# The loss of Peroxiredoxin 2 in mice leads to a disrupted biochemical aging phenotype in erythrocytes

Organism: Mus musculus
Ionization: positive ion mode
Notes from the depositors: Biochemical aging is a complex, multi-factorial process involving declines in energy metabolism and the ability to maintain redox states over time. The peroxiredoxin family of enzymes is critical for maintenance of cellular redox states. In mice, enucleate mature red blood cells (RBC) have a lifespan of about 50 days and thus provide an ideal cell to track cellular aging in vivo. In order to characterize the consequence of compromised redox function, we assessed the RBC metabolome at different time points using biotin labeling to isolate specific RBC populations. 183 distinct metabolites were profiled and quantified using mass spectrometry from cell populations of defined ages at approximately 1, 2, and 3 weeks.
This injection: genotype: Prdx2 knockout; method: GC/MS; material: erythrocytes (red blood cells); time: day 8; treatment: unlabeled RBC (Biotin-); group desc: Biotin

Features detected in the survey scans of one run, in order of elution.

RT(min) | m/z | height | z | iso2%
7.90 | 179.2 | 8.3e4 | - | -
7.94 | 74.5 | 1.2e5 | - | -
7.94 | 188.3 | 8.6e4 | - | -
7.95 | 59.2 | 6.3e4 | - | -
7.97 | 96.2 | 6.3e4 | - | -
8.00 | 206.2 | 1.1e5 | - | -
8.01 | 132.9 | 6.4e4 | - | -
8.03 | 281.2 | 1.0e5 | - | -
8.03 | 74.3 | 6.5e4 | - | -
8.05 | 96.2 | 1.0e5 | - | -
8.07 | 179.5 | 1.6e5 | - | -
8.07 | 209.1 | 9.7e4 | - | -
8.07 | 146.4 | 9.4e4 | - | -
8.07 | 145.8 | 6.8e4 | - | -
8.07 | 72.2 | 2.6e5 | - | -
8.07 | 208.1 | 2.3e5 | - | -
8.07 | 148.1 | 1.7e5 | - | -
8.07 | 180.2 | 1.1e5 | - | -
8.07 | 191.1 | 1.1e5 | - | -
8.07 | 76.1 | 1.0e5 | - | -
8.07 | 188.2 | 7.9e4 | - | -
8.07 | 135.1 | 7.2e4 | - | -
8.07 | 181.2 | 6.7e4 | - | -
8.07 | 70.1 | 6.4e4 | - | -
8.07 | 298.9 | 6.1e4 | 1 | -
8.08 | 194.1 | 2.7e5 | - | -
8.08 | 193.0 | 1.4e5 | - | -
8.08 | 103.0 | 1.4e5 | - | -
8.08 | 59.0 | 1.4e5 | - | -
8.08 | 104.0 | 1.1e5 | - | -
8.08 | 192.2 | 8.8e4 | - | -
8.08 | 78.1 | 8.2e4 | - | -
8.08 | 131.0 | 7.5e4 | - | -
8.08 | 132.2 | 6.6e4 | - | -
8.11 | 116.9 | 2.0e5 | - | -
8.11 | 130.6 | 1.4e5 | - | -
8.11 | 206.0 | 1.0e5 | - | -
8.11 | 174.2 | 9.5e4 | - | -
8.11 | 205.0 | 6.4e4 | - | -
8.12 | 148.1 | 2.8e5 | - | -
8.12 | 99.3 | 2.3e5 | - | -
8.12 | 217.3 | 2.1e5 | - | -
8.12 | 306.2 | 2.0e5 | 1 | 19
8.12 | 149.1 | 1.8e5 | - | -
8.12 | 131.1 | 1.6e5 | - | -
8.12 | 145.8 | 1.6e5 | - | -
8.12 | 59.1 | 1.6e5 | - | -
8.12 | 70.0 | 1.5e5 | - | -
8.12 | 130.2 | 1.5e5 | - | -
8.12 | 204.2 | 1.4e5 | - | -
8.12 | 115.1 | 1.4e5 | - | -
8.12 | 189.2 | 1.3e5 | - | -
8.12 | 292.2 | 1.1e5 | - | -
8.12 | 142.4 | 1.1e5 | - | -
8.12 | 71.0 | 1.0e5 | - | -
8.12 | 201.0 | 9.6e4 | - | -
8.12 | 205.4 | 8.5e4 | - | -
8.12 | 190.3 | 8.3e4 | - | -
8.12 | 103.1 | 7.9e4 | - | -
8.12 | 245.3 | 7.8e4 | - | -
8.12 | 163.2 | 7.0e4 | 1 | -
8.12 | 60.3 | 6.7e4 | - | -
8.12 | 71.9 | 3.0e5 | - | -
8.12 | 216.2 | 1.6e5 | - | -
8.12 | 172.2 | 9.9e4 | - | -
8.12 | 116.0 | 7.7e4 | - | -
8.12 | 61.0 | 6.5e4 | - | -
8.13 | 176.2 | 1.7e5 | - | -
8.13 | 128.2 | 9.9e4 | - | -
8.15 | 214.2 | 1.3e5 | - | -
8.15 | 86.1 | 1.2e5 | - | -
8.15 | 228.3 | 1.0e5 | - | -
8.15 | 67.0 | 7.2e4 | - | -
8.15 | 133.1 | 1.7e5 | - | -
8.15 | 140.2 | 1.3e5 | - | -
8.15 | 153.6 | 1.3e5 | - | -
8.15 | 58.1 | 1.3e5 | - | -
8.15 | 117.1 | 9.0e4 | - | -
8.15 | 69.1 | 8.6e4 | - | -
8.15 | 227.8 | 7.5e4 | - | -
8.15 | 112.1 | 7.5e4 | - | -
8.15 | 257.4 | 6.4e4 | - | -
8.15 | 154.4 | 2.9e5 | - | -
8.15 | 229.3 | 1.1e5 | - | -
8.15 | 145.4 | 1.1e5 | - | -
8.15 | 132.6 | 1.0e5 | - | -
8.15 | 66.2 | 7.3e4 | - | -
8.15 | 55.1 | 7.3e4 | - | -
8.15 | 57.1 | 7.2e4 | - | -
8.20 | 133.3 | 6.4e4 | - | -
8.20 | 69.1 | 6.8e4 | - | -
8.22 | 206.5 | 1.2e5 | - | -
8.22 | 315.1 | 9.8e4 | - | -
8.22 | 316.2 | 9.8e4 | - | -
8.22 | 171.1 | 6.9e4 | - | -
8.22 | 314.2 | 2.2e5 | - | -
8.22 | 84.1 | 8.5e4 | - | -
8.23 | 192.1 | 8.1e4 | - | -
8.23 | 205.7 | 7.7e4 | - | -
8.24 | 146.7 | 1.6e5 | - | -
8.25 | 72.9 | 3.2e5 | - | -
8.25 | 281.2 | 1.0e5 | - | -
8.27 | 191.1 | 7.9e4 | - | -
8.28 | 74.4 | 1.1e5 | - | -
8.29 | 221.2 | 1.2e5 | 1 | 27
8.30 | 263.2 | 1.2e5 | - | -
8.30 | 264.2 | 6.6e4 | - | -
8.30 | 72.3 | 1.3e5 | - | -
8.31 | 206.7 | 2.0e5 | - | -
8.31 | 146.7 | 1.7e5 | - | -
8.31 | 68.9 | 6.7e4 | - | -
8.32 | 120.1 | 7.0e4 | - | -
8.35 | 145.9 | 6.7e4 | - | -
8.37 | 314.2 | 6.9e4 | - | -
8.38 | 329.2 | 1.2e5 | 1 | -
8.38 | 100.1 | 1.6e5 | - | -
8.38 | 143.1 | 1.2e5 | - | -
8.38 | 220.2 | 8.4e4 | - | -
8.38 | 133.1 | 7.6e4 | - | -
8.39 | 209.1 | 1.1e5 | - | -
8.39 | 72.2 | 9.9e4 | - | -
8.39 | 218.2 | 8.5e4 | - | -
8.39 | 171.3 | 6.8e4 | - | -
8.39 | 205.4 | 6.4e4 | - | -
8.39 | 114.1 | 1.3e5 | - | -
8.40 | 77.3 | 1.4e5 | - | -
8.40 | 96.2 | 8.0e4 | - | -
8.41 | 68.9 | 7.3e4 | - | -
8.43 | 71.8 | 6.8e4 | - | -
8.48 | 260.2 | 2.0e5 | 1 | -
8.48 | 76.6 | 9.2e4 | - | -
8.49 | 133.0 | 1.1e5 | - | -
8.49 | 96.2 | 6.4e4 | - | -
8.49 | 154.3 | 7.4e4 | - | -
8.50 | 74.1 | 1.0e5 | - | -
8.50 | 128.9 | 1.9e5 | - | -
8.50 | 146.5 | 1.2e5 | - | -
8.50 | 247.1 | 7.7e4 | - | -
8.50 | 203.2 | 6.4e4 | - | -
8.51 | 129.5 | 9.8e4 | - | -
8.51 | 214.3 | 1.1e5 | - | -
8.51 | 131.2 | 6.4e4 | - | -
8.52 | 115.1 | 1.8e5 | - | -
8.52 | 315.1 | 1.2e5 | 1 | -
8.52 | 300.2 | 1.1e5 | - | -
8.52 | 116.1 | 1.1e5 | - | -
8.52 | 299.1 | 2.9e5 | - | -
8.52 | 100.2 | 1.1e5 | - | -
8.52 | 314.1 | 6.5e4 | - | -
8.52 | 102.1 | 6.7e4 | - | -
8.53 | 72.4 | 1.4e5 | - | -
8.55 | 191.1 | 9.1e4 | - | -
8.55 | 70.2 | 7.7e4 | - | -
8.57 | 58.1 | 1.3e5 | - | -
8.57 | 156.1 | 1.0e5 | - | -
8.57 | 84.0 | 7.2e4 | - | -
8.57 | 84.3 | 7.3e4 | - | -
8.57 | 206.5 | 1.6e5 | - | -
8.58 | 149.1 | 8.2e4 | - | -
8.60 | 148.2 | 1.0e5 | - | -
8.60 | 206.0 | 6.6e4 | - | -
8.60 | 95.5 | 6.5e4 | - | -
8.61 | 133.1 | 8.1e4 | - | -
8.65 | 193.1 | 7.5e4 | - | -
8.66 | 76.0 | 6.1e4 | - | -
8.66 | 209.2 | 1.1e5 | - | -
8.66 | 210.2 | 9.0e4 | - | -
8.66 | 146.4 | 7.2e4 | - | -
8.67 | 72.6 | 2.1e5 | - | -
8.67 | 369.0 | 1.7e5 | 1 | -
8.67 | 133.0 | 1.3e5 | - | -
8.67 | 217.2 | 1.3e5 | - | -
8.67 | 299.2 | 1.2e5 | - | -
8.67 | 148.1 | 9.1e4 | - | -
8.67 | 135.2 | 6.3e4 | - | -
8.67 | 281.1 | 1.2e5 | - | -
8.67 | 149.2 | 8.6e4 | - | -
8.67 | 74.1 | 1.2e5 | - | -
8.68 | 206.7 | 2.4e5 | - | -
8.69 | 72.2 | 1.1e5 | - | -
8.70 | 211.1 | 2.1e5 | 1 | -
8.70 | 207.9 | 6.6e4 | - | -
8.70 | 191.2 | 8.5e4 | - | -
8.72 | 96.1 | 8.8e4 | - | -
8.75 | 281.2 | 9.4e4 | - | -
8.76 | 267.1 | 6.8e4 | - | -
8.76 | 221.3 | 8.4e4 | 1 | 21
8.77 | 191.2 | 9.3e4 | - | -
8.77 | 190.7 | 6.1e4 | - | -
8.79 | 141.2 | 2.2e5 | - | -
8.79 | 69.2 | 2.0e5 | - | -
8.79 | 348.4 | 1.4e5 | - | -
8.79 | 102.1 | 2.2e5 | - | -
8.79 | 204.2 | 1.7e5 | - | -
8.79 | 115.2 | 1.7e5 | - | -
8.79 | 100.0 | 1.7e5 | - | -
8.79 | 216.1 | 1.2e5 | - | -
8.79 | 219.1 | 1.1e5 | - | -
8.79 | 243.2 | 9.3e4 | - | -
8.79 | 129.1 | 8.5e4 | - | -
8.79 | 140.3 | 8.2e4 | - | -
8.80 | 59.1 | 1.4e5 | - | -
8.80 | 347.9 | 6.1e4 | - | -
8.80 | 114.7 | 7.3e4 | - | -
8.82 | 348.2 | 3.0e5 | 1 | 16
8.82 | 244.4 | 1.8e5 | - | -
8.82 | 140.2 | 1.6e5 | 1 | -
8.82 | 77.0 | 1.4e5 | - | -
8.82 | 145.6 | 1.1e5 | - | -
8.82 | 274.2 | 7.9e4 | 1 | 14
8.82 | 214.2 | 6.2e4 | - | -
8.82 | 218.2 | 3.0e5 | - | -
8.82 | 56.1 | 2.9e5 | - | -
8.82 | 100.1 | 2.6e5 | - | -
8.82 | 204.2 | 1.9e5 | - | -
8.82 | 231.2 | 1.5e5 | - | -
8.82 | 114.1 | 1.4e5 | - | -
8.82 | 158.1 | 1.4e5 | - | -
8.82 | 55.1 | 1.4e5 | - | -
8.82 | 132.0 | 1.3e5 | - | -
8.82 | 258.3 | 1.3e5 | - | -
8.82 | 117.0 | 1.2e5 | - | -
8.82 | 363.1 | 1.2e5 | - | -
8.82 | 219.2 | 1.1e5 | - | -
8.82 | 202.2 | 9.8e4 | - | -
8.82 | 155.3 | 9.6e4 | - | -
8.82 | 98.9 | 9.2e4 | - | -
8.82 | 229.6 | 8.9e4 | - | -
8.82 | 83.1 | 8.5e4 | - | -
8.82 | 71.0 | 8.4e4 | - | -
8.82 | 217.3 | 8.1e4 | - | -
8.82 | 58.2 | 7.7e4 | - | -
8.82 | 205.2 | 7.6e4 | - | -
8.82 | 57.2 | 7.4e4 | - | -
8.82 | 216.2 | 6.3e4 | - | -
8.82 | 154.4 | 6.2e4 | - | -
8.83 | 146.1 | 2.4e5 | - | -
8.83 | 131.2 | 1.8e5 | - | -
8.83 | 59.1 | 1.2e5 | - | -
8.83 | 221.2 | 1.1e5 | - | -
8.83 | 112.9 | 7.7e4 | - | -
8.83 | 101.2 | 7.4e4 | - | -
8.83 | 193.2 | 7.1e4 | - | -
8.83 | 188.2 | 7.0e4 | - | -
8.83 | 191.2 | 6.2e4 | - | -
8.83 | 355.1 | 6.2e4 | - | -
8.83 | 267.0 | 8.5e4 | 1 | -
8.84 | 281.2 | 1.2e5 | - | -
8.84 | 223.1 | 6.3e4 | - | -
8.85 | 117.2 | 7.3e4 | - | -
8.85 | 257.0 | 7.5e4 | - | -
8.86 | 241.1 | 1.4e5 | - | -
8.86 | 299.1 | 7.7e4 | - | -
8.86 | 206.6 | 2.3e5 | - | -
8.86 | 257.3 | 1.5e5 | - | -
8.87 | 188.3 | 1.4e5 | - | -
8.89 | 192.3 | 9.6e4 | - | -
8.89 | 218.5 | 6.9e4 | - | -
8.90 | 218.2 | 9.0e4 | - | -
8.91 | 401.0 | 1.6e5 | 1 | 29
8.91 | 72.4 | 1.3e5 | - | -
8.91 | 220.4 | 6.8e4 | - | -
8.91 | 267.2 | 6.6e4 | 1 | -
8.91 | 355.0 | 2.9e5 | 1 | 26
8.91 | 221.2 | 1.7e5 | 1 | -
8.91 | 191.1 | 8.8e4 | - | -
8.91 | 71.9 | 7.0e4 | - | -
8.91 | 155.9 | 6.6e4 | - | -
8.91 | 281.1 | 2.3e5 | 1 | -
8.92 | 209.1 | 9.5e4 | - | -
8.94 | 191.2 | 7.6e4 | - | -
8.97 | 206.1 | 9.3e4 | - | -
8.97 | 189.2 | 9.0e4 | - | -
8.98 | 76.1 | 6.6e4 | - | -
8.99 | 206.5 | 1.3e5 | - | -
9.00 | 205.6 | 6.5e4 | - | -
9.01 | 74.7 | 1.3e5 | - | -
9.02 | 146.4 | 6.2e4 | - | -
9.03 | 76.0 | 6.6e4 | - | -
9.04 | 209.2 | 8.1e4 | - | -
9.07 | 117.1 | 1.2e5 | - | -
9.08 | 299.1 | 2.0e5 | - | -
9.08 | 450.0 | 1.4e5 | - | -
9.08 | 72.3 | 1.3e5 | - | -
9.08 | 132.9 | 1.2e5 | - | -
9.08 | 300.1 | 1.1e5 | 1 | -
9.08 | 283.1 | 9.6e4 | - | -
9.08 | 193.1 | 7.0e4 | - | -
9.08 | 210.5 | 6.3e4 | - | -
9.10 | 96.0 | 8.3e4 | - | -
9.10 | 103.0 | 8.3e4 | - | -
9.10 | 190.9 | 7.6e4 | - | -
9.10 | 281.1 | 1.0e5 | - | -
9.11 | 148.3 | 8.0e4 | - | -
9.11 | 206.5 | 1.0e5 | - | -
9.11 | 131.2 | 6.1e4 | - | -
9.12 | 228.3 | 8.2e4 | - | -
9.16 | 116.2 | 1.5e5 | - | -
9.16 | 231.3 | 1.3e5 | - | -
9.16 | 132.2 | 7.6e4 | - | -
9.16 | 149.1 | 7.2e4 | - | -
9.16 | 218.2 | 6.4e4 | - | -
9.16 | 72.3 | 1.5e5 | - | -
9.16 | 74.1 | 1.3e5 | - | -
9.16 | 188.2 | 9.1e4 | - | -
9.16 | 206.2 | 7.5e4 | - | -
9.17 | 71.9 | 6.8e4 | - | -
9.19 | 96.1 | 7.9e4 | - | -
9.19 | 191.1 | 8.6e4 | - | -
9.21 | 206.3 | 1.2e5 | - | -
9.21 | 281.2 | 8.1e4 | - | -
9.23 | 209.2 | 9.8e4 | - | -
9.23 | 190.9 | 8.5e4 | - | -
9.24 | 206.6 | 1.3e5 | - | -
9.24 | 146.7 | 8.5e4 | - | -
9.25 | 281.1 | 1.0e5 | - | -
9.25 | 205.7 | 6.9e4 | - | -
9.25 | 146.0 | 6.7e4 | - | -
9.28 | 148.2 | 9.1e4 | - | -
9.29 | 117.2 | 7.6e4 | - | -
9.29 | 90.4 | 3.2e5 | - | -
9.29 | 133.0 | 2.8e5 | - | -
9.29 | 105.0 | 2.1e5 | - | -
9.29 | 104.0 | 2.0e5 | - | -
9.29 | 217.4 | 1.2e5 | - | -
9.29 | 89.7 | 1.2e5 | - | -
9.29 | 103.0 | 9.7e4 | - | -
9.29 | 89.0 | 9.0e4 | - | -
9.29 | 116.9 | 7.9e4 | - | -
9.29 | 55.9 | 7.5e4 | - | -
9.29 | 134.2 | 6.6e4 | - | -
9.29 | 79.2 | 6.6e4 | - | -
9.30 | 57.1 | 2.7e5 | - | -
9.30 | 77.0 | 2.4e5 | - | -
9.30 | 78.1 | 2.2e5 | - | -
9.30 | 65.1 | 2.1e5 | - | -
9.30 | 55.1 | 1.9e5 | - | -
9.30 | 71.1 | 1.8e5 | - | -
9.30 | 69.0 | 1.0e5 | - | -
9.30 | 119.1 | 9.4e4 | - | -
9.30 | 70.0 | 8.3e4 | - | -
9.30 | 85.1 | 7.0e4 | - | -
9.30 | 56.2 | 6.3e4 | - | -
9.30 | 115.1 | 6.6e4 | - | -
9.32 | 206.4 | 9.4e4 | - | -
9.34 | 219.2 | 9.0e4 | - | -
9.35 | 145.2 | 2.4e5 | - | -
9.35 | 203.3 | 1.8e5 | - | -
9.35 | 220.3 | 1.5e5 | - | -
9.35 | 291.4 | 1.1e5 | - | -
9.35 | 119.0 | 9.2e4 | - | -
9.35 | 290.6 | 7.6e4 | - | -
9.35 | 206.0 | 7.4e4 | - | -
9.35 | 165.1 | 2.9e5 | 1 | 7
9.35 | 261.2 | 2.5e5 | 1 | -
9.35 | 205.3 | 1.3e5 | - | -
9.35 | 131.2 | 1.2e5 | - | -
9.35 | 58.2 | 1.1e5 | - | -
9.35 | 280.1 | 1.1e5 | - | -
9.35 | 115.1 | 1.1e5 | - | -
9.35 | 91.2 | 1.1e5 | - | -
9.35 | 55.1 | 1.0e5 | - | -
9.35 | 105.1 | 9.9e4 | - | -
9.35 | 141.0 | 9.1e4 | - | -
9.35 | 179.1 | 9.1e4 | - | -
9.35 | 128.1 | 9.0e4 | - | -
9.35 | 189.2 | 9.0e4 | - | -
9.35 | 71.9 | 8.8e4 | - | -
9.35 | 130.2 | 8.4e4 | - | -
9.35 | 163.0 | 8.1e4 | - | -
9.35 | 59.0 | 7.9e4 | - | -
9.35 | 143.0 | 7.3e4 | - | -
9.35 | 129.4 | 7.2e4 | - | -
9.35 | 204.2 | 7.2e4 | - | -
9.35 | 159.0 | 7.1e4 | - | -
9.35 | 127.1 | 6.9e4 | - | -
9.35 | 177.1 | 6.1e4 | - | -
9.35 | 77.0 | 1.9e5 | - | -
9.35 | 133.0 | 1.3e5 | - | -
9.35 | 161.1 | 9.1e4 | - | -
9.35 | 119.4 | 8.1e4 | - | -
9.35 | 52.8 | 7.2e4 | - | -
9.35 | 149.1 | 6.5e4 | - | -
9.35 | 59.2 | 6.1e4 | - | -
9.36 | 204.9 | 6.5e4 | - | -
9.39 | 206.4 | 7.9e4 | - | -
9.40 | 72.1 | 9.5e4 | - | -
9.40 | 145.9 | 6.9e4 | - | -
9.41 | 146.3 | 6.3e4 | - | -
9.41 | 100.1 | 8.7e4 | - | -
9.42 | 84.2 | 2.8e5 | - | -
9.42 | 156.2 | 1.4e5 | - | -
9.42 | 230.2 | 6.3e4 | - | -
9.42 | 208.1 | 1.5e5 | - | -
9.42 | 76.9 | 1.1e5 | - | -
9.45 | 206.1 | 7.4e4 | - | -
9.45 | 281.1 | 1.0e5 | - | -
9.46 | 127.8 | 1.0e5 | - | -
9.46 | 74.1 | 8.5e4 | - | -
9.46 | 260.3 | 2.3e5 | 1 | 16
